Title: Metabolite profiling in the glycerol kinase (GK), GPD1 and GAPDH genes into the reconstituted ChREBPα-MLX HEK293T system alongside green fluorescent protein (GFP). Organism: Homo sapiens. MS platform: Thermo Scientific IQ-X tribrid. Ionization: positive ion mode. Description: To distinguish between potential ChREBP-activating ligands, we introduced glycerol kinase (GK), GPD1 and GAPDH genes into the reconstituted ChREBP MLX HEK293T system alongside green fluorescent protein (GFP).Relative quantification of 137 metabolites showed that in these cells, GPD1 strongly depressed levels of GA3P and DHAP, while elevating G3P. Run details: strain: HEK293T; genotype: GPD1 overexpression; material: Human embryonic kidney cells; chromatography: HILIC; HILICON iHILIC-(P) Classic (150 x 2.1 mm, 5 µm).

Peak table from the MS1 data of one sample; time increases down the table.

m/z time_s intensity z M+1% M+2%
617.825 592 6.9e5 2 47 -
307.084 592 6.8e5 2 27 -
706.371 592 6.2e5 - - -
705.942 592 6.0e5 1 8 -
618.201 592 5.6e5 - - -
706.514 592 3.7e5 - - -
823.598 592 3.4e5 3 89 -
823.431 592 3.1e5 3 128 -
705.798 592 2.9e5 1 40 -
617.700 592 2.6e5 1 17 -
618.452 592 2.2e5 - - -
706.658 592 1.9e5 - - -
651.116 592 1.9e5 1 31 23
823.263 592 1.4e5 1 66 -
988.315 592 1.1e5 - - -
987.915 592 8.6e4 - - -
198.209 592 8.2e4 - - -
355.020 592 4.2e4 - - -
250.051 594 3.2e5 1 9 9
484.118 594 8.6e4 - - -
242.657 594 8.3e4 - - -
613.220 594 5.2e4 - - -
327.086 594 4.4e4 - - -
300.672 594 3.6e4 - - -
258.151 595 8.9e4 - - -
948.462 595 4.8e4 - - -
746.100 597 4.2e5 1 28 6
248.077 597 1.6e5 - - -
226.181 597 9.6e4 1 14 -
948.713 597 6.6e4 - - -
131.118 597 6.2e4 - - -
286.033 597 5.4e4 - - -
283.123 597 4.5e4 - - -
123.041 598 7.0e5 1 4 15
407.032 598 6.9e5 1 23 11
100.112 598 3.7e5 1 6 -
279.687 598 3.2e5 2 34 -
297.057 598 2.1e5 1 23 11
239.139 598 1.6e5 - - -
272.008 598 1.2e5 - - -
260.186 598 9.6e4 1 12 -
100.024 598 9.5e4 - - -
124.041 598 9.0e4 - - -
293.987 598 7.5e4 - - -
444.987 598 7.2e4 - - -
210.061 598 6.1e4 - - -
312.981 598 5.8e4 - - -
82.014 598 5.5e4 - - -
768.070 598 5.5e4 - - -
429.001 598 5.0e4 - - -
165.051 598 5.0e4 - - -
265.099 598 4.3e4 - - -
215.017 600 3.4e5 - - -
141.051 600 1.1e5 - - -
163.098 600 7.7e4 - - -
278.013 600 5.7e4 - - -
467.998 600 5.3e4 - - -
489.967 600 3.9e4 - - -
265.129 601 5.4e4 - - -
380.113 601 5.2e4 - - -
356.077 601 4.2e4 - - -
144.048 603 4.1e5 1 6 4
259.022 603 2.5e5 - - -
277.032 603 8.8e4 - - -
166.073 603 6.5e4 - - -
349.204 603 4.0e4 - - -
129.066 605 5.1e5 - - -
133.074 605 8.7e4 - - -
710.080 606 1.5e5 - - -
827.924 606 6.2e4 3 105 -
621.195 606 4.9e4 2 82 -
698.973 606 4.5e4 1 28 -
140.082 606 4.3e4 - - -
709.936 608 1.7e5 - - -
310.009 608 1.3e5 - - -
710.223 608 1.2e5 - - -
828.091 608 9.4e4 3 76 -
710.366 608 9.1e4 - - -
709.793 608 8.8e4 - - -
372.036 608 8.8e4 - - -
139.098 608 7.5e4 - - -
621.446 608 7.3e4 - - -
621.320 608 6.3e4 - - -
292.983 608 5.9e4 - - -
709.650 608 5.1e4 1 45 -
547.973 609 5.8e5 1 24 16
97.991 609 1.3e5 - - -
968.946 609 9.1e4 - - -
544.902 609 7.8e4 1 26 21
563.950 609 4.7e4 - - -
134.118 609 4.5e4 - - -
621.571 609 3.6e4 - - -
606.086 611 5.9e5 1 19 5
523.973 611 4.6e5 1 16 -
990.915 611 2.1e5 1 34 29
139.018 611 1.0e5 - - -
522.932 611 9.9e4 - - -
928.001 611 6.3e4 - - -
604.923 611 6.2e4 1 24 -
528.928 611 4.0e4 - - -
340.064 612 6.9e4 - - -
400.245 612 3.9e4 - - -
366.098 615 5.5e4 - - -
969.195 615 3.9e4 - - -
104.110 615 3.6e4 - - -
969.338 617 5.1e4 - - -
143.082 617 3.8e4 - - -
188.116 619 1.6e5 2 17 -
306.077 619 1.1e5 - - -
375.225 619 8.5e4 - - -
161.129 619 7.3e4 - - -
383.129 619 6.7e4 - - -
969.052 619 4.0e4 - - -
250.051 620 1.8e5 - - -
190.108 620 1.6e5 - - -
194.118 620 1.3e5 - - -
95.061 620 1.1e5 - - -
194.154 620 1.1e5 - - -
371.317 620 9.3e4 - - -
609.940 620 8.9e4 - - -
150.055 620 8.1e4 - - -
119.090 620 7.6e4 - - -
167.082 620 7.6e4 - - -
266.056 620 6.1e4 - - -
587.970 620 5.4e4 - - -
200.184 620 4.7e4 - - -
279.160 620 3.7e4 - - -
277.095 620 3.7e4 - - -
102.128 622 2.2e5 - - -
156.077 622 2.2e5 - - -
99.055 622 1.9e5 - - -
88.076 622 1.5e5 - - -
76.076 622 1.3e5 - - -
212.165 622 1.3e5 - - -
125.071 622 1.3e5 - - -
243.027 622 9.6e4 - - -
172.153 622 7.5e4 - - -
250.082 622 7.1e4 - - -
234.077 622 7.1e4 - - -
117.066 622 6.1e4 - - -
226.144 622 5.2e4 - - -
241.155 622 5.0e4 - - -
251.175 622 4.8e4 - - -
141.066 622 4.6e4 - - -
165.114 622 4.2e4 - - -
209.165 622 4.2e4 - - -
189.135 622 4.0e4 - - -
224.129 622 3.8e4 - - -
399.146 622 3.7e4 - - -
789.013 622 3.7e4 - - -
113.071 622 3.7e4 - - -
968.907 622 3.6e4 - - -
788.946 625 3.9e4 - - -
344.050 627 7.8e4 - - -
788.879 627 5.2e4 - - -
306.094 628 4.0e5 1 11 -
322.993 628 2.5e5 - - -
263.088 628 8.8e4 - - -
248.077 628 7.2e4 - - -
681.000 628 5.5e4 - - -
378.960 628 5.4e4 - - -
845.442 628 4.7e4 - - -
845.959 630 9.3e4 1 34 26
204.033 630 9.0e4 - - -
823.989 630 8.4e4 - - -
251.167 630 7.5e4 2 28 -
522.989 630 7.1e4 - - -
186.022 630 6.7e4 - - -
523.973 630 6.1e4 - - -
232.028 630 5.6e4 - - -
521.948 630 5.1e4 - - -
240.160 630 3.6e4 - - -
341.004 631 5.0e5 1 6 -
112.051 631 2.5e5 - - -
358.031 631 5.5e4 - - -
223.083 631 4.9e4 - - -
845.299 631 3.9e4 - - -
543.918 631 3.7e4 - - -
258.663 633 9.7e4 2 31 -
285.198 636 6.9e4 2 36 -
845.227 636 4.5e4 - - -
788.813 636 4.5e4 - - -
504.070 636 4.1e4 - - -
424.103 638 4.8e5 1 16 -
387.261 638 4.8e4 1 22 -
116.073 638 3.6e4 - - -
250.082 639 5.5e4 - - -
353.004 639 5.0e4 - - -
164.128 641 1.8e5 1 8 -
162.113 642 1.2e5 - - -
405.010 646 7.3e5 1 9 -
598.069 646 3.8e5 1 17 -
364.204 646 3.0e5 2 32 -
618.998 646 1.3e5 1 11 -
422.037 646 1.1e5 - - -
581.043 646 8.2e4 - - -
603.024 646 5.9e4 - - -
640.980 646 4.2e4 - - -
397.166 646 3.9e4 - - -
309.166 649 6.8e4 1 15 -
206.143 649 3.7e4 - - -
188.176 650 1.1e5 1 10 -
192.123 650 3.7e4 - - -
406.147 652 4.3e4 - - -
114.068 652 3.7e4 - - -
390.960 655 7.3e4 - - -
392.131 655 4.6e4 - - -
97.029 655 4.1e4 - - -
545.969 657 6.5e5 1 25 17
563.979 657 6.2e5 1 26 17
561.953 657 7.3e4 - - -
562.995 658 6.3e4 - - -
152.057 658 4.1e4 - - -
583.925 658 3.7e4 - - -
162.113 660 3.3e5 - - -
204.124 660 6.8e4 - - -
146.118 660 6.1e4 - - -
399.901 661 3.7e4 3 58 -
991.188 661 3.7e4 - - -
203.139 663 1.2e5 - - -
158.129 663 8.7e4 - - -
203.142 663 8.0e4 - - -
203.165 663 4.4e4 - - -
204.148 665 2.2e5 - - -
147.113 666 9.6e4 - - -
164.128 669 4.5e4 - - -
371.266 671 9.8e4 1 20 -
186.137 671 5.5e4 2 23 -
162.113 672 3.1e5 - - -
238.637 672 6.4e4 - - -
144.928 672 4.1e4 - - -
160.076 674 1.4e5 1 11 -
177.103 674 6.1e4 - - -
248.143 676 2.0e5 1 11 -
338.526 677 9.2e4 3 39 -
345.250 677 5.0e4 - - -
418.908 677 3.9e4 3 68 -
198.209 679 9.4e4 - - -
160.902 679 5.4e4 - - -
137.071 679 5.1e4 - - -
88.087 679 4.8e4 - - -
94.930 679 4.5e4 - - -
819.049 680 4.2e4 - - -
189.152 682 5.7e4 - - -
744.773 684 7.0e4 - - -
819.149 684 4.7e4 - - -
233.655 685 3.3e5 2 23 -
130.086 685 2.1e5 1 7 -
744.590 685 6.0e4 - - -
190.158 685 5.0e4 - - -
144.138 685 5.0e4 - - -
819.249 685 4.0e4 - - -
991.188 685 3.6e4 - - -
818.848 685 3.6e4 2 94 -
744.682 687 6.9e4 - - -
744.864 687 5.9e4 - - -
991.251 687 3.7e4 - - -
146.165 688 1.1e5 - - -
933.001 688 4.7e4 - - -
744.499 688 4.6e4 - - -
220.647 690 1.4e5 2 36 -
475.054 692 1.0e5 - - -
116.073 692 6.3e4 - - -
244.166 692 5.7e4 - - -
174.124 692 5.4e4 - - -
114.068 692 3.9e4 - - -
115.087 693 6.8e5 1 4 -
70.065 693 1.9e5 - - -
250.051 695 3.3e5 1 10 -
214.647 695 2.0e5 2 24 -
208.170 695 1.7e5 - - -
191.139 695 1.3e5 - - -
779.338 695 6.2e4 - - -
85.076 695 6.2e4 - - -
116.075 695 3.7e4 - - -
194.085 696 2.2e5 - - -
322.060 696 1.4e5 - - -
703.085 696 8.6e4 1 21 -
660.174 696 8.5e4 - - -
719.059 696 7.5e4 1 32 -
360.013 696 6.4e4 - - -
492.184 696 5.9e4 - - -
240.051 696 5.7e4 - - -
360.007 696 5.4e4 - - -
555.148 696 5.4e4 - - -
857.472 696 4.7e4 - - -
322.106 696 4.4e4 - - -
385.074 696 4.2e4 - - -
665.130 698 6.0e5 1 24 -
286.056 698 5.2e5 1 11 -
184.074 698 5.1e5 1 5 -
276.072 698 4.3e5 1 11 -
681.104 698 3.7e5 1 27 12
258.061 698 2.2e5 1 10 -
714.812 698 1.4e5 - - -
779.521 698 1.2e5 - - -
162.113 698 1.2e5 - - -
148.061 698 1.1e5 - - -
202.181 698 1.1e5 1 13 -
714.979 698 1.1e5 - - -
425.141 698 9.6e4 - - -
260.186 698 8.4e4 - - -
80.519 698 8.3e4 - - -
80.520 698 7.1e4 - - -
247.094 698 6.9e4 - - -
234.077 698 6.3e4 - - -
857.573 698 6.0e4 - - -
195.123 698 5.3e4 - - -
349.119 698 5.1e4 - - -
212.056 698 4.8e4 - - -
194.045 698 4.7e4 - - -
715.063 698 4.1e4 - - -
376.540 698 3.9e4 - - -
190.108 699 1.3e5 - - -
322.095 699 8.2e4 - - -
571.152 699 6.2e4 - - -
714.394 699 6.0e4 - - -
857.372 699 5.5e4 - - -
571.122 699 5.4e4 - - -
228.113 699 5.0e4 - - -
343.235 701 2.2e5 1 16 -
258.110 701 1.6e5 - - -
714.561 701 1.3e5 3 83 -
266.056 701 1.2e5 - - -
250.082 701 7.2e4 - - -
382.016 701 7.0e4 - - -
310.202 701 7.0e4 - - -
397.990 701 5.0e4 - - -
587.126 701 4.5e4 - - -
857.271 701 4.4e4 2 55 -
715.146 701 3.8e4 - - -
284.197 701 3.7e4 - - -
122.081 701 3.6e4 - - -
714.728 702 1.8e5 - - -
714.645 702 1.6e5 - - -
779.703 702 1.3e5 - - -
779.612 702 1.3e5 - - -
779.429 702 1.1e5 - - -
779.794 702 1.0e5 - - -
172.121 702 5.0e4 - - -
186.132 702 3.9e4 - - -
428.276 702 3.6e4 - - -
714.478 704 8.0e4 - - -
779.885 706 6.2e4 - - -
144.928 706 4.3e4 - - -
373.245 707 1.3e5 1 20 -
187.127 707 1.1e5 - - -
238.148 710 1.2e5 2 22 -
213.640 715 3.7e5 2 23 -
199.085 715 4.2e4 - - -
144.102 717 4.7e5 1 7 -
72.081 717 1.8e5 - - -
485.309 718 7.4e4 1 23 -
113.108 718 4.0e4 - - -
428.038 720 6.4e4 - - -
98.097 720 6.2e4 - - -
188.140 722 4.0e5 1 9 -
199.132 723 1.6e5 2 18 -
208.635 725 4.0e4 - - -
255.098 730 4.1e5 1 12 -
186.124 730 1.3e5 2 17 -
160.902 730 6.7e4 - - -
176.876 730 4.8e4 - - -
146.165 736 1.4e5 - - -
487.214 741 4.2e4 1 19 -
278.863 742 1.4e5 - - -
274.960 742 7.1e4 - - -
262.889 742 6.4e4 - - -
300.845 742 5.5e4 - - -
316.819 742 5.0e4 - - -
216.632 752 4.5e5 2 20 -
250.082 752 6.1e4 - - -
130.080 752 4.5e4 - - -
432.258 752 4.0e4 - - -
104.107 754 2.4e5 - - -
162.113 754 8.8e4 - - -
191.077 754 7.7e4 - - -
258.111 754 7.5e4 - - -
234.077 754 6.1e4 - - -
112.076 754 3.7e4 - - -
147.107 755 1.7e5 - - -
147.106 755 1.6e5 - - -
207.051 755 1.0e5 - - -
117.102 755 9.4e4 - - -
169.095 755 8.9e4 - - -
130.082 755 6.9e4 - - -
82.065 755 6.1e4 - - -
228.087 755 5.9e4 - - -
147.102 755 4.5e4 - - -
129.102 757 6.5e5 1 6 -
99.092 757 5.4e5 1 5 -
185.069 757 3.8e5 1 6 8
100.076 757 1.8e5 1 6 -
85.065 757 1.5e5 - - -
315.188 757 5.8e4 - - -
210.109 757 4.1e4 - - -
358.201 758 6.9e5 1 13 3
194.085 758 3.5e5 1 8 5
148.110 758 2.0e5 1 8 -
101.107 758 7.9e4 - - -
